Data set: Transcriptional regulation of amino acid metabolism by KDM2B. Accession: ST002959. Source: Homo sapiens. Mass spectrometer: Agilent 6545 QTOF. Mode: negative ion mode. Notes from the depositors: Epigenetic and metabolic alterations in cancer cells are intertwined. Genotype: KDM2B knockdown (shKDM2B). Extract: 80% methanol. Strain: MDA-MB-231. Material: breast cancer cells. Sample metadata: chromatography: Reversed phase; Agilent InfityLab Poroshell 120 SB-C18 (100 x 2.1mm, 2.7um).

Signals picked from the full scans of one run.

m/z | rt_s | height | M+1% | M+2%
310.9944 | 784 | 4.7e4 | - | -
399.0263 | 785 | 1.2e5 | - | -
461.0443 | 785 | 9.1e4 | - | -
304.2133 | 785 | 8.3e4 | - | -
474.0084 | 785 | 3.7e4 | - | -
272.1867 | 785 | 3.6e4 | - | -
318.1458 | 785 | 1.4e5 | - | -
223.1338 | 786 | 7.6e4 | - | -
187.0425 | 786 | 4.5e4 | - | -
452.0418 | 786 | 3.7e4 | - | -
524.2450 | 787 | 4.8e4 | 32 | -
322.9934 | 787 | 1.4e5 | - | -
302.9871 | 787 | 7.3e4 | - | -
313.1484 | 787 | 7.0e4 | - | -
161.0445 | 788 | 6.6e4 | - | -
245.0017 | 789 | 7.6e4 | - | -
224.9947 | 789 | 6.0e4 | - | -
374.9900 | 789 | 1.7e5 | - | -
397.0109 | 789 | 1.2e5 | - | -
443.0149 | 789 | 1.1e5 | - | -
485.0255 | 789 | 1.1e5 | - | -
288.0348 | 789 | 8.0e4 | - | -
541.0507 | 789 | 6.8e4 | - | -
615.0286 | 789 | 3.7e4 | - | -
463.0225 | 790 | 1.4e5 | - | -
164.8350 | 790 | 8.9e4 | - | -
327.0066 | 790 | 7.1e4 | - | -
488.9992 | 790 | 6.7e4 | - | -
293.0031 | 790 | 4.0e4 | - | -
472.2233 | 791 | 6.4e4 | - | -
795.5039 | 791 | 3.3e5 | 44 | 14
465.0179 | 792 | 2.1e5 | - | -
437.2398 | 792 | 1.7e5 | 22 | -
370.9946 | 792 | 1.5e5 | - | -
350.9884 | 792 | 1.0e5 | - | -
458.9899 | 792 | 9.8e4 | - | -
461.0068 | 792 | 9.3e4 | - | -
517.0117 | 792 | 9.0e4 | - | -
311.0127 | 792 | 6.3e4 | - | -
488.2376 | 792 | 5.6e4 | - | -
456.0176 | 792 | 4.7e4 | - | -
464.2769 | 792 | 3.9e4 | - | -
1170.7540 | 792 | 3.9e4 | 54 | -
655.0617 | 792 | 3.7e4 | - | -
431.2282 | 793 | 3.1e5 | 21 | -
440.9987 | 793 | 2.3e5 | - | -
483.0080 | 793 | 1.8e5 | - | -
376.9852 | 793 | 1.4e5 | - | -
499.0213 | 793 | 1.4e5 | - | -
265.0325 | 793 | 1.2e5 | - | -
511.0399 | 793 | 1.2e5 | - | -
495.0282 | 793 | 1.2e5 | - | -
527.0343 | 793 | 1.0e5 | 21 | -
457.0308 | 793 | 9.6e4 | 19 | -
255.1602 | 793 | 9.5e4 | - | -
577.0311 | 793 | 9.5e4 | - | -
563.0166 | 793 | 9.4e4 | 19 | -
349.0107 | 793 | 7.0e4 | - | -
501.1883 | 793 | 6.7e4 | 37 | -
573.0570 | 793 | 5.3e4 | - | -
348.0599 | 793 | 5.2e4 | - | -
168.8351 | 793 | 4.3e4 | - | -
238.0369 | 793 | 3.9e4 | - | -
487.0200 | 793 | 2.9e5 | 20 | -
469.0289 | 793 | 2.6e5 | 16 | -
451.0387 | 793 | 2.2e5 | - | -
497.0244 | 793 | 1.8e5 | - | -
435.0076 | 793 | 1.6e5 | 16 | -
403.0018 | 793 | 1.4e5 | - | -
479.0335 | 793 | 1.3e5 | - | -
431.0325 | 793 | 1.2e5 | - | -
406.9955 | 793 | 1.1e5 | - | -
399.0072 | 793 | 1.1e5 | - | -
531.0102 | 793 | 1.0e5 | 25 | -
350.0522 | 793 | 9.4e4 | - | -
493.0130 | 793 | 9.2e4 | - | -
591.0470 | 793 | 6.3e4 | - | -
575.0158 | 793 | 5.9e4 | - | -
299.0124 | 793 | 5.4e4 | - | -
455.0148 | 794 | 3.1e5 | - | -
393.0167 | 794 | 9.0e4 | - | -
195.8099 | 794 | 5.5e4 | - | -
187.0424 | 794 | 5.3e4 | - | -
445.0119 | 795 | 1.1e5 | - | -
332.0420 | 795 | 1.0e5 | - | -
425.0053 | 795 | 9.8e4 | - | -
303.0564 | 795 | 8.4e4 | - | -
194.0296 | 795 | 5.9e4 | - | -
329.2336 | 795 | 3.8e4 | - | -
283.1012 | 796 | 2.3e5 | 14 | -
337.0094 | 796 | 1.4e5 | - | -
529.0312 | 796 | 1.4e5 | - | -
285.1704 | 796 | 1.1e5 | 22 | -
251.0538 | 796 | 9.3e4 | - | -
271.1915 | 796 | 8.1e4 | 22 | -
127.0000 | 796 | 5.1e4 | - | -
267.0063 | 796 | 3.8e4 | - | -
559.0404 | 796 | 8.4e4 | - | -
517.0311 | 796 | 8.0e4 | - | -
327.0067 | 796 | 5.7e4 | - | -
581.0054 | 796 | 5.4e4 | - | -
293.0455 | 796 | 4.6e4 | - | -
471.0080 | 797 | 1.2e5 | - | -
477.0180 | 797 | 9.8e4 | - | -
268.9854 | 797 | 7.1e4 | - | -
298.9939 | 797 | 6.0e4 | - | -
333.0774 | 798 | 3.0e5 | - | -
417.0175 | 798 | 1.5e5 | - | -
264.9904 | 798 | 1.4e5 | 9 | -
545.0265 | 798 | 9.5e4 | - | -
395.0148 | 798 | 9.5e4 | - | -
164.9263 | 798 | 6.0e4 | - | -
393.0632 | 798 | 1.9e5 | 22 | -
331.0464 | 799 | 9.5e4 | - | -
527.0344 | 800 | 9.2e4 | - | -
897.5170 | 800 | 3.9e4 | - | -
278.0574 | 801 | 3.6e4 | - | -
348.0874 | 801 | 2.0e5 | - | -
525.0560 | 801 | 6.8e4 | - | -
287.1864 | 801 | 3.7e4 | - | -
187.1329 | 802 | 2.2e5 | - | -
301.1662 | 802 | 1.5e5 | - | -
453.0180 | 802 | 9.5e4 | - | -
285.2071 | 802 | 9.2e4 | 25 | -
349.0564 | 802 | 6.8e4 | - | -
394.0935 | 802 | 6.1e4 | - | -
283.0008 | 802 | 5.0e4 | - | -
117.0179 | 803 | 2.2e5 | - | -
287.0125 | 803 | 5.3e4 | - | -
243.1602 | 803 | 1.9e5 | 15 | -
501.2177 | 803 | 3.6e4 | - | -
266.1151 | 804 | 2.1e5 | - | -
393.0163 | 804 | 9.8e4 | - | -
531.0277 | 804 | 9.2e4 | 20 | -
269.1393 | 804 | 5.5e4 | - | -
329.1757 | 804 | 4.8e4 | - | -
239.0596 | 804 | 3.8e4 | - | -
227.1283 | 805 | 5.0e4 | - | -
452.9985 | 805 | 1.1e5 | 21 | -
481.0130 | 805 | 1.0e5 | - | -
627.0272 | 805 | 6.7e4 | - | -
376.9854 | 806 | 8.8e4 | - | -
283.1915 | 806 | 5.3e4 | - | -
374.9896 | 807 | 1.3e5 | - | -
527.0143 | 807 | 7.8e4 | - | -
367.0009 | 808 | 7.6e4 | - | -
188.9323 | 808 | 4.6e4 | - | -
201.1126 | 808 | 4.4e4 | - | -
348.0599 | 808 | 4.2e4 | - | -
381.0173 | 809 | 8.8e4 | - | -
289.0731 | 809 | 5.3e4 | - | -
473.0043 | 809 | 2.4e5 | - | -
439.0020 | 809 | 1.1e5 | - | -
350.9884 | 809 | 7.9e4 | - | -
324.9896 | 809 | 7.4e4 | - | -
641.0452 | 809 | 5.1e4 | 26 | -
429.0172 | 810 | 9.7e4 | - | -
603.0483 | 810 | 4.0e4 | - | -
355.0204 | 810 | 1.8e5 | - | -
325.1485 | 810 | 1.3e5 | 23 | -
461.0048 | 810 | 9.7e4 | - | -
565.0512 | 810 | 9.4e4 | - | -
394.9948 | 810 | 8.7e4 | - | -
213.1493 | 810 | 6.4e4 | - | -
607.0240 | 810 | 4.9e4 | - | -
287.1505 | 810 | 4.4e4 | - | -
605.0242 | 810 | 4.2e4 | - | -
239.1283 | 811 | 3.6e5 | 18 | -
505.0114 | 811 | 2.4e5 | - | -
515.0157 | 811 | 1.7e5 | - | -
475.0211 | 811 | 1.0e5 | - | -
527.0343 | 811 | 8.3e4 | - | -
325.0091 | 811 | 8.0e4 | - | -
525.0189 | 811 | 7.0e4 | - | -
349.0570 | 811 | 6.5e4 | - | -
310.9943 | 811 | 4.0e4 | - | -
195.1380 | 811 | 3.7e4 | - | -
519.0274 | 812 | 2.2e5 | - | -
453.0168 | 812 | 1.1e5 | - | -
581.0035 | 812 | 4.9e4 | - | -
334.9939 | 813 | 9.9e4 | - | -
457.0122 | 813 | 8.3e4 | - | -
575.0150 | 813 | 6.0e4 | - | -
273.1710 | 813 | 5.3e4 | - | -
467.0145 | 814 | 1.6e5 | - | -
338.9886 | 814 | 1.1e5 | - | -
539.0350 | 814 | 8.6e4 | - | -
506.0148 | 814 | 3.9e4 | - | -
397.0109 | 814 | 9.5e4 | - | -
380.9983 | 814 | 8.2e4 | - | -
559.0217 | 814 | 7.6e4 | - | -
349.0105 | 814 | 5.8e4 | - | -
253.1449 | 814 | 4.0e4 | - | -
331.0000 | 815 | 7.7e4 | - | -
317.1973 | 815 | 5.1e4 | - | -
243.1603 | 815 | 1.1e5 | - | -
376.9852 | 815 | 9.5e4 | - | -
396.9924 | 815 | 8.6e4 | - | -
573.0189 | 815 | 5.7e4 | - | -
259.1915 | 815 | 4.6e4 | - | -
485.1926 | 816 | 1.6e5 | 29 | -
615.0100 | 816 | 4.6e4 | - | -
187.0425 | 818 | 5.1e4 | - | -
673.0525 | 818 | 3.8e4 | - | -
375.0068 | 818 | 9.9e4 | - | -
493.0113 | 818 | 9.6e4 | - | -
313.1485 | 818 | 7.8e4 | - | -
609.0392 | 818 | 6.6e4 | - | -
324.9903 | 818 | 6.4e4 | - | -
591.0300 | 818 | 4.5e4 | - | -
449.0239 | 819 | 1.6e5 | 16 | -
326.9889 | 819 | 7.5e4 | - | -
277.1810 | 819 | 4.9e4 | - | -
215.1648 | 820 | 1.8e5 | 13 | -
323.0138 | 820 | 1.2e5 | - | -
244.9849 | 820 | 6.6e4 | - | -
355.1762 | 820 | 1.2e5 | 20 | -
393.0165 | 820 | 7.4e4 | - | -
613.0099 | 820 | 5.6e4 | - | -
623.0555 | 820 | 4.1e4 | - | -
565.0510 | 821 | 1.0e5 | - | -
270.1715 | 821 | 8.8e4 | - | -
295.0604 | 821 | 4.2e4 | - | -
481.0305 | 821 | 1.2e5 | - | -
525.0175 | 821 | 7.2e4 | - | -
381.0168 | 821 | 7.2e4 | - | -
161.0444 | 821 | 5.6e4 | - | -
314.9883 | 821 | 3.6e4 | - | -
501.0371 | 822 | 1.9e5 | - | -
377.0038 | 822 | 7.7e4 | - | -
302.9872 | 822 | 5.5e4 | - | -
337.0092 | 823 | 9.4e4 | - | -
575.0150 | 823 | 6.5e4 | - | -
311.0128 | 823 | 4.0e4 | - | -
244.1378 | 824 | 8.1e4 | - | -
237.1493 | 824 | 7.7e4 | - | -
163.0387 | 824 | 5.7e4 | - | -
289.0085 | 824 | 4.9e4 | - | -
322.9935 | 824 | 1.0e5 | - | -
164.9263 | 824 | 5.8e4 | - | -
463.0030 | 826 | 9.0e4 | - | -
431.0145 | 826 | 8.3e4 | - | -
243.1602 | 826 | 4.5e4 | - | -
547.0207 | 826 | 1.4e5 | - | -
559.0219 | 826 | 8.6e4 | - | -
427.0202 | 826 | 7.9e4 | - | -
599.0356 | 826 | 5.9e4 | - | -
520.0299 | 826 | 4.0e4 | - | -
365.0234 | 827 | 2.8e5 | 14 | 48
401.0497 | 827 | 1.7e5 | - | -
400.0522 | 827 | 6.5e4 | - | -
362.9880 | 828 | 6.9e4 | - | -
394.9948 | 828 | 8.2e4 | - | -
267.1600 | 828 | 5.4e4 | - | -
160.9754 | 828 | 5.3e4 | - | -
677.0249 | 828 | 4.3e4 | - | -
382.9951 | 829 | 1.0e5 | - | -
380.9977 | 829 | 9.5e4 | - | -
351.0085 | 829 | 8.1e4 | - | -
595.0219 | 829 | 8.1e4 | - | -
329.2337 | 829 | 4.9e4 | - | -
509.0241 | 830 | 9.3e4 | - | -
307.1586 | 830 | 4.0e4 | - | -
565.0496 | 831 | 1.1e5 | - | -
396.9923 | 831 | 1.0e5 | - | -
316.9845 | 831 | 9.5e4 | - | -
392.9978 | 831 | 9.2e4 | - | -
377.0038 | 831 | 7.2e4 | - | -
571.0405 | 831 | 6.7e4 | - | -
537.0178 | 831 | 2.1e5 | - | -
490.9948 | 831 | 1.3e5 | - | -
283.1915 | 831 | 1.2e5 | 19 | -
553.0124 | 831 | 9.0e4 | - | -
521.0054 | 831 | 8.8e4 | - | -
545.0266 | 831 | 8.8e4 | - | -
495.0092 | 831 | 8.5e4 | - | -
349.0563 | 831 | 6.3e4 | - | -
645.0179 | 831 | 4.5e4 | - | -
533.0417 | 832 | 1.6e5 | - | -
463.0218 | 832 | 9.1e4 | - | -
367.0012 | 832 | 6.9e4 | - | -
551.0328 | 833 | 1.8e5 | - | -
579.0286 | 833 | 1.4e5 | - | -
527.0143 | 833 | 9.5e4 | - | -
395.0130 | 833 | 7.1e4 | - | -
381.0171 | 833 | 6.9e4 | - | -
360.9908 | 835 | 1.0e5 | - | -
383.0147 | 835 | 7.3e4 | - | -
337.0093 | 835 | 7.1e4 | - | -
313.1485 | 836 | 2.2e5 | 18 | -
518.1787 | 836 | 9.3e4 | 24 | -
507.0281 | 836 | 8.8e4 | - | -
607.0614 | 836 | 4.6e4 | - | -
543.0467 | 837 | 1.1e5 | - | -
603.0083 | 837 | 4.9e4 | - | -
301.2021 | 837 | 4.6e4 | - | -
621.0397 | 837 | 4.6e4 | - | -
565.0122 | 837 | 1.3e5 | - | -
327.1640 | 838 | 1.8e5 | 18 | -
187.1329 | 838 | 9.9e4 | - | -
293.0687 | 839 | 4.1e4 | - | -
269.0041 | 839 | 3.8e4 | - | -
561.0362 | 839 | 1.3e5 | - | -
394.9948 | 839 | 8.2e4 | - | -
336.1459 | 839 | 5.2e4 | - | -
160.9755 | 839 | 5.1e4 | - | -
164.9263 | 839 | 4.9e4 | - | -
287.2232 | 840 | 1.6e5 | 17 | -
162.0187 | 840 | 1.1e5 | - | -
314.9882 | 840 | 4.8e4 | - | -
257.1759 | 841 | 8.6e4 | - | -
256.9855 | 841 | 3.8e4 | - | -
538.0206 | 841 | 3.6e4 | - | -
591.0289 | 842 | 5.8e4 | - | -
447.0083 | 842 | 9.9e4 | - | -
479.0148 | 842 | 8.8e4 | - | -
299.1867 | 842 | 8.6e4 | 28 | -
557.0246 | 842 | 8.5e4 | - | -
525.0175 | 842 | 8.3e4 | - | -
567.0085 | 842 | 6.0e4 | - | -
565.0503 | 843 | 1.3e5 | - | -
593.0454 | 843 | 8.8e4 | - | -
303.0564 | 843 | 7.1e4 | - | -
162.9814 | 843 | 6.5e4 | - | -
523.0009 | 844 | 1.8e5 | - | -
563.0330 | 844 | 1.2e5 | - | -
513.0368 | 844 | 9.6e4 | - | -
511.0207 | 844 | 9.1e4 | 23 | -
495.0076 | 844 | 8.9e4 | - | -
380.9977 | 844 | 7.1e4 | - | -
406.9948 | 844 | 6.9e4 | - | -
539.0152 | 844 | 6.5e4 | - | -
269.1760 | 844 | 6.1e4 | - | -
161.0444 | 844 | 5.5e4 | - | -
333.0377 | 844 | 5.2e4 | - | -
284.9995 | 844 | 5.1e4 | - | -
286.9966 | 844 | 4.4e4 | - | -
452.9985 | 844 | 1.2e5 | - | -
488.9987 | 844 | 9.9e4 | - | -
392.9977 | 844 | 7.0e4 | - | -
163.0386 | 844 | 6.1e4 | - | -
603.0079 | 844 | 5.2e4 | - | -
517.0117 | 845 | 1.3e5 | - | -
597.0180 | 845 | 1.2e5 | - | -
545.0420 | 845 | 8.2e4 | - | -
607.0606 | 845 | 5.3e4 | - | -
653.0463 | 845 | 4.3e4 | - | -
397.0107 | 846 | 6.7e4 | - | -
639.0295 | 846 | 4.5e4 | - | -
631.0431 | 846 | 3.7e4 | - | -
709.0326 | 846 | 3.7e4 | - | -
313.0104 | 846 | 3.6e4 | - | -
541.0303 | 846 | 7.9e4 | 16 | -
535.0225 | 847 | 8.4e4 | - | -
215.0415 | 847 | 6.4e4 | - | -
162.9814 | 847 | 5.8e4 | - | -
599.0355 | 847 | 5.5e4 | - | -
333.0184 | 847 | 5.0e4 | - | -
609.0382 | 847 | 5.0e4 | - | -
569.0238 | 847 | 1.8e5 | - | -
485.0052 | 847 | 1.3e5 | - | -
457.0106 | 847 | 9.4e4 | - | -
356.9799 | 847 | 7.0e4 | - | -
575.0150 | 847 | 6.8e4 | - | -
659.0342 | 847 | 4.9e4 | - | -
552.0364 | 847 | 3.7e4 | - | -
278.0573 | 847 | 3.7e4 | - | -
355.0202 | 849 | 1.2e5 | - | -
427.0016 | 849 | 9.1e4 | - | -
389.0051 | 849 | 8.1e4 | - | -
567.0276 | 849 | 7.7e4 | - | -
287.0126 | 849 | 3.7e4 | - | -
265.1418 | 849 | 8.1e4 | - | -
348.9916 | 849 | 6.9e4 | - | -
160.9756 | 849 | 4.9e4 | - | -
346.1780 | 850 | 9.2e4 | - | -
481.0306 | 851 | 8.8e4 | - | -
385.0111 | 851 | 5.8e4 | - | -
691.0427 | 851 | 4.2e4 | - | -
424.1190 | 852 | 2.4e5 | 33 | -
337.0297 | 852 | 6.9e4 | - | -
470.1244 | 852 | 5.1e4 | - | -
511.0207 | 852 | 9.8e4 | - | -
263.1650 | 852 | 7.5e4 | - | -
360.9911 | 852 | 6.6e4 | - | -
285.2070 | 854 | 9.0e4 | - | -
297.1166 | 855 | 1.7e5 | 18 | -
503.0157 | 855 | 1.1e5 | - | -
428.9983 | 855 | 7.0e4 | - | -
583.0412 | 855 | 1.5e5 | - | -
555.0075 | 855 | 1.4e5 | - | -
549.0177 | 855 | 1.1e5 | 20 | -
416.9981 | 855 | 9.3e4 | - | -
163.0387 | 855 | 7.0e4 | - | -
589.0317 | 855 | 6.9e4 | - | -
381.0173 | 855 | 6.4e4 | - | -
609.0385 | 855 | 5.6e4 | - | -
188.9322 | 855 | 4.6e4 | - | -
301.1660 | 855 | 4.1e4 | - | -
531.0277 | 856 | 1.1e5 | - | -
